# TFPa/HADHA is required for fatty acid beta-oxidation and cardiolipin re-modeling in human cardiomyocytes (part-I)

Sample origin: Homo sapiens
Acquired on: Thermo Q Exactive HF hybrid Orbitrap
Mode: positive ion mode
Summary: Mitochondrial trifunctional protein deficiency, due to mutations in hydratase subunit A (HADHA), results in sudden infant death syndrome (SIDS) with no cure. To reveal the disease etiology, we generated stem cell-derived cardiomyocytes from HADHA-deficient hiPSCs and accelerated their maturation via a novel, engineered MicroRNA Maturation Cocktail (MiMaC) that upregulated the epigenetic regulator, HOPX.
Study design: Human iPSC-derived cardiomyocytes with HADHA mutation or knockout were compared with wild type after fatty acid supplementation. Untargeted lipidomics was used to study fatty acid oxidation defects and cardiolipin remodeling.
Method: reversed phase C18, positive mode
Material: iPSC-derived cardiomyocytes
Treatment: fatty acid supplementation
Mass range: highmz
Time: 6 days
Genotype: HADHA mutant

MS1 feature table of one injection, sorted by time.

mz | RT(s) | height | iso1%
1577.9024 | 558 | 4.3e5 | -
1508.9591 | 558 | 4.3e5 | 94
1575.8990 | 558 | 4.0e5 | -
1579.9083 | 558 | 1.4e5 | -
1549.4265 | 558 | 1.2e5 | -
1586.9265 | 558 | 1.0e5 | -
1605.8903 | 558 | 9.8e4 | 88
1748.3589 | 558 | 8.8e4 | 147
1557.4169 | 558 | 8.1e4 | 110
1599.9025 | 558 | 8.0e4 | 68
1691.8163 | 558 | 7.1e4 | -
1606.3768 | 558 | 7.1e4 | 121
1413.9774 | 558 | 7.1e4 | -
1431.0039 | 558 | 6.7e4 | 77
1570.8904 | 558 | 6.6e4 | -
1527.4276 | 558 | 6.2e4 | -
1499.4708 | 558 | 5.9e4 | -
1551.8909 | 558 | 5.9e4 | 97
1535.4151 | 558 | 5.9e4 | -
1695.4717 | 558 | 5.7e4 | -
1582.3921 | 558 | 5.4e4 | 69
1630.3852 | 558 | 4.3e4 | -
1608.3852 | 558 | 4.1e4 | 89
1623.8713 | 558 | 4.0e4 | -
1653.3599 | 558 | 4.0e4 | -
1692.4731 | 558 | 3.8e4 | 131
1608.8828 | 558 | 3.5e4 | 102
1664.4570 | 558 | 2.4e5 | 151
1578.4066 | 558 | 1.5e5 | -
1528.4408 | 558 | 1.2e5 | 63
1591.8943 | 558 | 9.6e4 | -
1694.8171 | 558 | 8.3e4 | -
1514.4374 | 558 | 7.2e4 | -
1658.8622 | 558 | 6.8e4 | -
1632.8929 | 558 | 6.2e4 | -
1643.8844 | 558 | 6.2e4 | -
1566.9068 | 558 | 6.1e4 | 130
1586.3964 | 558 | 6.0e4 | 85
1568.4136 | 558 | 5.9e4 | -
1656.8532 | 558 | 5.8e4 | -
1525.4290 | 558 | 5.3e4 | -
1564.3984 | 558 | 4.8e4 | -
1570.4216 | 558 | 4.7e4 | -
1559.4186 | 558 | 4.7e4 | -
1751.7705 | 558 | 4.5e4 | -
1553.4073 | 558 | 4.4e4 | -
1628.3827 | 558 | 3.9e4 | -
1682.8526 | 558 | 3.9e4 | -
1585.3960 | 558 | 3.8e4 | -
1612.8577 | 558 | 3.5e4 | 106
1636.8617 | 559 | 1.2e5 | 89
1591.4145 | 559 | 9.8e4 | -
1620.8929 | 559 | 7.7e4 | -
1615.8964 | 559 | 7.6e4 | 102
1541.9430 | 559 | 7.4e4 | -
1635.3607 | 559 | 5.5e4 | 282
1644.3735 | 559 | 4.0e4 | 94
1696.8253 | 559 | 3.9e4 | -
1594.3927 | 559 | 3.7e4 | -
1436.9632 | 559 | 3.3e4 | -
1510.9735 | 559 | 1.2e5 | -
1692.8186 | 559 | 8.6e4 | -
1529.9418 | 559 | 8.6e4 | 111
1511.4775 | 559 | 6.9e4 | -
1607.8914 | 559 | 6.5e4 | -
1598.9058 | 559 | 6.4e4 | -
1637.3614 | 559 | 5.7e4 | 187
1676.8433 | 559 | 5.3e4 | 111
1664.8761 | 559 | 4.9e4 | -
1650.3713 | 559 | 4.8e4 | 52
1580.4155 | 559 | 3.9e4 | -
1670.8956 | 559 | 3.6e4 | -
1550.8895 | 559 | 3.5e4 | -
1596.3924 | 559 | 3.4e4 | -
1649.8660 | 559 | 5.4e4 | -
1616.3820 | 559 | 4.3e4 | -
1634.8586 | 560 | 1.4e5 | -
1534.4724 | 560 | 1.1e5 | -
1718.8348 | 560 | 8.9e4 | -
1618.3858 | 560 | 7.8e4 | 141
1646.8732 | 560 | 6.7e4 | -
1644.8895 | 560 | 6.5e4 | -
1600.9097 | 560 | 6.4e4 | -
1648.3664 | 560 | 6.1e4 | 135
1639.3708 | 560 | 5.5e4 | 52
1452.2032 | 560 | 5.2e4 | -
1636.3660 | 560 | 5.2e4 | 68
1562.9308 | 560 | 5.1e4 | -
1690.8549 | 560 | 4.7e4 | -
1611.9448 | 560 | 3.9e4 | 100
1671.8378 | 560 | 3.8e4 | -
1623.3737 | 560 | 3.7e4 | 68
1595.3904 | 560 | 3.6e4 | 244
1652.8593 | 560 | 3.4e4 | 122
1601.9151 | 560 | 2.4e5 | 138
1530.9485 | 560 | 2.4e5 | 150
1510.4719 | 560 | 2.3e5 | -
1522.4774 | 560 | 1.6e5 | 60
1533.9748 | 560 | 1.3e5 | 41
1559.9249 | 560 | 1.3e5 | 163
1537.9379 | 560 | 1.1e5 | 85
1588.9065 | 560 | 9.3e4 | 132
1603.4171 | 560 | 8.9e4 | 277
1596.8931 | 560 | 8.9e4 | -
1663.8831 | 560 | 8.4e4 | -
1573.4368 | 560 | 8.3e4 | 121
1617.8877 | 560 | 8.3e4 | 133
1677.8407 | 560 | 8.2e4 | 59
1528.9416 | 560 | 8.2e4 | -
1720.8348 | 560 | 7.9e4 | 79
1580.9158 | 560 | 7.8e4 | -
1693.8124 | 560 | 7.6e4 | -
1695.8205 | 560 | 5.8e4 | -
1558.4206 | 560 | 5.8e4 | -
1433.9851 | 560 | 5.7e4 | -
1631.3953 | 560 | 5.4e4 | 117
1735.8044 | 560 | 4.8e4 | -
1641.9013 | 560 | 4.4e4 | -
1665.8803 | 560 | 4.4e4 | 85
1541.4415 | 560 | 4.3e4 | 71
1678.3465 | 560 | 4.3e4 | 115
1776.7903 | 560 | 4.1e4 | -
1660.3720 | 560 | 3.9e4 | -
1744.8513 | 560 | 3.8e4 | -
1584.3992 | 560 | 3.8e4 | -
1626.8702 | 560 | 3.7e4 | -
1571.4181 | 560 | 3.7e4 | 88
1657.3629 | 560 | 3.6e4 | 162
1673.3368 | 560 | 3.3e4 | -
1612.3989 | 560 | 3.3e4 | -
1545.4645 | 560 | 8.4e4 | 36
1620.3900 | 560 | 7.8e4 | -
1592.4169 | 560 | 5.6e4 | -
1593.8846 | 560 | 5.1e4 | -
1627.8444 | 560 | 4.9e4 | -
1601.4027 | 560 | 4.0e4 | -
1764.7891 | 560 | 3.8e4 | -
1554.4256 | 560 | 3.6e4 | -
1711.8157 | 560 | 3.5e4 | -
1624.8688 | 560 | 3.4e4 | -
1698.8335 | 560 | 3.4e4 | -
1748.8153 | 560 | 3.3e4 | -
1662.3758 | 561 | 5.0e4 | 232
1645.9039 | 561 | 4.7e4 | -
1583.9136 | 561 | 3.4e4 | -
1749.7806 | 561 | 3.3e4 | -
1545.9661 | 561 | 3.1e5 | 39
1533.4666 | 561 | 1.8e5 | -
1659.8727 | 561 | 1.3e5 | 125
1439.9957 | 561 | 1.3e5 | -
1544.4607 | 561 | 1.2e5 | -
1458.0267 | 561 | 1.1e5 | 54
1461.9793 | 561 | 1.0e5 | 94
1719.8332 | 561 | 8.1e4 | -
1585.9215 | 561 | 7.4e4 | 92
1686.8933 | 561 | 6.6e4 | -
1602.4175 | 561 | 6.4e4 | -
1542.9482 | 561 | 5.5e4 | -
1633.4011 | 561 | 5.4e4 | -
1581.9193 | 561 | 5.3e4 | -
1722.8306 | 561 | 5.3e4 | 79
1777.7884 | 561 | 5.0e4 | 104
1604.4240 | 561 | 4.8e4 | 287
1661.3741 | 561 | 4.7e4 | -
1622.9011 | 561 | 4.4e4 | 69
1701.8410 | 561 | 4.2e4 | -
1691.3518 | 561 | 4.2e4 | -
1675.8374 | 561 | 4.2e4 | -
1759.8065 | 561 | 3.8e4 | -
1775.7839 | 561 | 3.7e4 | -
1659.3658 | 561 | 3.6e4 | -
1617.3896 | 561 | 3.6e4 | -
1650.8578 | 561 | 3.3e4 | -
1695.3264 | 561 | 3.3e4 | -
1706.8317 | 562 | 4.6e4 | 90
1647.3653 | 562 | 4.5e4 | 146
1669.8808 | 562 | 4.3e4 | -
1713.8094 | 562 | 3.7e4 | -
1621.3959 | 562 | 3.5e4 | -
1689.8707 | 562 | 3.4e4 | 112
1671.8912 | 562 | 3.3e4 | -
1684.8704 | 562 | 3.3e4 | -
1654.8464 | 562 | 4.2e4 | -
1697.8309 | 562 | 4.1e4 | -
1629.3849 | 562 | 3.4e4 | -
1687.8955 | 562 | 5.1e4 | -
1717.8296 | 562 | 6.8e4 | -
1546.4815 | 565 | 4.3e4 | -
1585.9453 | 565 | 3.8e4 | -
1505.0328 | 565 | 4.1e5 | 52
1527.0140 | 565 | 3.8e5 | -
1569.9775 | 565 | 1.8e5 | -
1550.0023 | 565 | 1.1e5 | 35
1627.9384 | 565 | 6.4e4 | 147
1688.8954 | 565 | 4.2e4 | -
1746.8527 | 565 | 4.1e4 | -
1630.9400 | 566 | 4.2e4 | -
1526.0101 | 566 | 4.2e5 | -
1547.9942 | 566 | 2.4e5 | 87
1528.0183 | 566 | 2.0e5 | 35
1570.9810 | 567 | 1.7e5 | 46
1445.9413 | 567 | 7.8e4 | 92
1467.9234 | 567 | 6.5e4 | -
1468.9318 | 568 | 5.4e4 | 111
1423.9623 | 568 | 1.9e5 | -
1610.8627 | 569 | 5.2e4 | 123
1471.9558 | 570 | 3.5e5 | 100
1551.8984 | 570 | 1.1e5 | 89
1482.9442 | 570 | 4.7e4 | -
1494.9419 | 570 | 3.2e5 | -
1616.9081 | 570 | 4.3e4 | 129
1650.8824 | 570 | 3.8e4 | -
1594.3828 | 570 | 3.7e4 | -
1609.8562 | 570 | 5.0e4 | -
1424.9667 | 570 | 1.5e5 | -
1694.8320 | 570 | 9.1e4 | -
1494.4464 | 570 | 8.3e4 | -
1552.0169 | 570 | 5.1e4 | -
1755.7874 | 570 | 4.8e4 | -
1615.8850 | 570 | 4.4e4 | -
1763.8105 | 570 | 3.7e4 | -
1523.4111 | 570 | 3.4e4 | -
1570.8754 | 570 | 3.3e4 | -
1553.9027 | 571 | 1.0e5 | 81
1535.4194 | 571 | 3.5e4 | -
1670.8228 | 571 | 3.5e4 | -
1604.4086 | 571 | 3.4e4 | -
1401.9811 | 571 | 2.1e5 | 81
1519.4528 | 571 | 1.2e5 | -
1483.4515 | 571 | 7.4e4 | -
1547.0656 | 571 | 6.9e4 | -
1524.9252 | 571 | 6.2e4 | -
1649.3791 | 571 | 4.3e4 | 130
1642.8864 | 571 | 3.8e4 | -
1493.9419 | 571 | 3.4e5 | -
1496.4608 | 571 | 2.5e5 | 77
1507.9524 | 571 | 2.3e5 | -
1419.0066 | 571 | 1.9e5 | 84
1484.9651 | 571 | 1.6e5 | 105
1515.9426 | 571 | 1.3e5 | -
1608.3939 | 571 | 1.1e5 | -
1695.8291 | 571 | 1.0e5 | 83
1536.4225 | 571 | 9.6e4 | 139
1526.4360 | 571 | 7.3e4 | -
1472.4548 | 571 | 7.0e4 | 67
1530.0368 | 571 | 6.9e4 | 89
1573.8961 | 571 | 6.4e4 | -
1531.9407 | 571 | 6.2e4 | -
1548.4245 | 571 | 5.7e4 | -
1504.9422 | 571 | 5.3e4 | -
1612.8599 | 571 | 4.9e4 | 100
1570.4252 | 571 | 4.8e4 | -
1678.8556 | 571 | 4.7e4 | -
1653.8424 | 571 | 4.4e4 | -
1705.8529 | 571 | 4.3e4 | -
1629.8441 | 571 | 4.2e4 | 107
1597.3948 | 571 | 4.2e4 | -
1619.3892 | 571 | 4.2e4 | -
1752.7851 | 571 | 4.2e4 | 120
1665.3496 | 571 | 4.0e4 | -
1679.3551 | 571 | 3.8e4 | 127
1709.3409 | 571 | 3.6e4 | -
1696.3332 | 571 | 3.5e4 | 245
1482.4488 | 571 | 3.3e4 | -
1552.4062 | 571 | 3.3e4 | 124
1620.9050 | 572 | 1.0e5 | -
1564.8958 | 572 | 6.7e4 | 103
1708.8604 | 572 | 5.4e4 | -
1595.3868 | 572 | 5.2e4 | -
1584.4029 | 572 | 4.7e4 | -
1681.8419 | 572 | 3.6e4 | -
1654.3615 | 572 | 3.4e4 | -
1566.9045 | 572 | 6.5e4 | 122
1577.4058 | 572 | 5.7e4 | -
1648.3730 | 572 | 4.2e4 | -
1485.4680 | 572 | 2.3e5 | 56
1506.9488 | 572 | 2.3e5 | 98
1537.9314 | 572 | 9.2e4 | -
1608.8941 | 572 | 8.7e4 | -
1594.8907 | 572 | 7.8e4 | -
1493.4470 | 572 | 5.5e4 | -
1677.8498 | 572 | 5.1e4 | -
1643.8847 | 572 | 4.6e4 | -
1553.0221 | 572 | 4.4e4 | -
1556.4189 | 572 | 4.3e4 | 127
1584.9107 | 572 | 4.3e4 | -
1606.3885 | 572 | 4.2e4 | -
1557.1346 | 572 | 4.2e4 | -
1652.8435 | 572 | 4.0e4 | -
1737.8239 | 572 | 3.9e4 | 72
1625.3691 | 572 | 3.9e4 | 86
1542.9198 | 572 | 3.6e4 | 136
1508.4580 | 573 | 1.9e5 | -
1518.4520 | 573 | 1.2e5 | -
1495.4587 | 573 | 1.1e5 | -
1574.9020 | 573 | 7.0e4 | -
1586.3982 | 573 | 4.6e4 | 104
1513.4366 | 573 | 4.4e4 | 139
1622.8983 | 573 | 4.2e4 | -
1628.3808 | 573 | 3.7e4 | -
1668.8544 | 573 | 3.3e4 | -
1549.4364 | 573 | 2.8e5 | 91
1550.9386 | 573 | 1.6e5 | -
1486.9749 | 573 | 1.2e5 | -
1504.4472 | 573 | 6.2e4 | 104
1474.4717 | 573 | 3.9e4 | 56
1583.3986 | 573 | 3.7e4 | 141
1521.4623 | 573 | 4.3e5 | 195
1580.9205 | 573 | 2.3e5 | -
1491.9560 | 573 | 1.8e5 | -
1592.4284 | 573 | 1.1e5 | -
1535.9171 | 573 | 1.0e5 | -
1546.4281 | 573 | 8.5e4 | -
1484.4643 | 573 | 8.1e4 | -
1693.8255 | 573 | 7.7e4 | -
1525.4283 | 573 | 7.5e4 | -
1598.9042 | 573 | 7.4e4 | -
1697.8346 | 573 | 6.9e4 | -
1538.9389 | 573 | 6.7e4 | -
1476.2045 | 573 | 5.9e4 | 93
1634.8796 | 573 | 5.8e4 | -
1529.9166 | 573 | 5.7e4 | 107
1648.8915 | 573 | 4.9e4 | -
1667.3555 | 573 | 4.5e4 | 82
1503.4483 | 573 | 4.2e4 | -
1633.3917 | 573 | 3.7e4 | -
1572.4179 | 573 | 3.6e4 | -
1671.8393 | 573 | 3.5e4 | -
1578.4149 | 573 | 1.6e5 | 305
1514.9411 | 573 | 1.6e5 | -
1617.9154 | 573 | 8.2e4 | -
1538.4345 | 573 | 7.4e4 | -
1575.4101 | 573 | 7.0e4 | 112
1642.3777 | 573 | 3.7e4 | -
1724.8406 | 573 | 3.4e4 | -
1615.3782 | 573 | 3.4e4 | -
1541.1128 | 573 | 1.1e5 | 98
1471.2494 | 573 | 8.8e4 | -
1455.2209 | 573 | 8.2e4 | -
1472.1389 | 573 | 7.8e4 | -
1665.8701 | 573 | 7.5e4 | -
1558.4358 | 573 | 6.9e4 | 107
1555.1313 | 573 | 6.7e4 | 93
1645.9018 | 573 | 6.7e4 | -
1650.8852 | 573 | 6.1e4 | -
1555.4193 | 573 | 5.6e4 | 130
1515.4392 | 573 | 5.4e4 | 92
1548.0752 | 573 | 5.4e4 | 45
1604.3896 | 573 | 5.2e4 | 91
1596.3953 | 573 | 4.6e4 | 127
1614.8798 | 573 | 4.6e4 | -
1570.9401 | 573 | 4.6e4 | -
1585.4018 | 573 | 4.3e4 | -
1589.4114 | 573 | 4.2e4 | -
1654.8441 | 573 | 4.1e4 | -
1473.2544 | 573 | 4.0e4 | -
1627.8794 | 573 | 4.0e4 | -
1639.3771 | 573 | 4.0e4 | -
1625.8958 | 573 | 3.8e4 | -
1471.3116 | 573 | 3.8e4 | 69
1492.9510 | 574 | 1.6e5 | -
1487.4831 | 574 | 1.1e5 | 103
1505.9372 | 574 | 1.0e5 | -
1591.4222 | 574 | 9.7e4 | -
1568.4195 | 574 | 5.6e4 | 109
1551.9216 | 574 | 5.6e4 | -
1645.8829 | 574 | 5.1e4 | -
1767.4877 | 574 | 4.2e4 | -
1617.3928 | 574 | 4.1e4 | 101
1657.8598 | 574 | 4.0e4 | 128
1631.8509 | 574 | 3.8e4 | -
1609.3987 | 574 | 7.3e4 | 73
1609.8975 | 574 | 6.1e4 | -
1527.4355 | 574 | 4.1e4 | 97
1564.4356 | 574 | 4.0e4 | -
1475.0482 | 574 | 3.0e5 | -
1549.9350 | 574 | 2.9e5 | -
1513.9371 | 574 | 2.0e5 | -
1506.4572 | 574 | 1.7e5 | -
1581.9241 | 574 | 1.4e5 | 56
1516.9467 | 574 | 1.4e5 | 128
1500.4808 | 574 | 1.3e5 | -
1551.4407 | 574 | 1.2e5 | 32
1663.8935 | 574 | 1.1e5 | -
1587.9442 | 574 | 1.0e5 | 118
1459.0285 | 574 | 8.9e4 | -
1607.3936 | 574 | 8.8e4 | 119
1593.8957 | 574 | 8.7e4 | -
1597.9010 | 574 | 8.5e4 | -
1454.2198 | 574 | 8.3e4 | -
1472.2518 | 574 | 8.0e4 | -
1571.8909 | 574 | 7.8e4 | 90
1557.9261 | 574 | 7.3e4 | -
1588.4138 | 574 | 7.2e4 | -
1595.8869 | 574 | 6.7e4 | -
1534.9651 | 574 | 5.2e4 | -
1680.8578 | 574 | 4.7e4 | -
1612.8879 | 574 | 4.6e4 | -
1628.8840 | 574 | 4.3e4 | -
1623.8798 | 574 | 4.3e4 | -
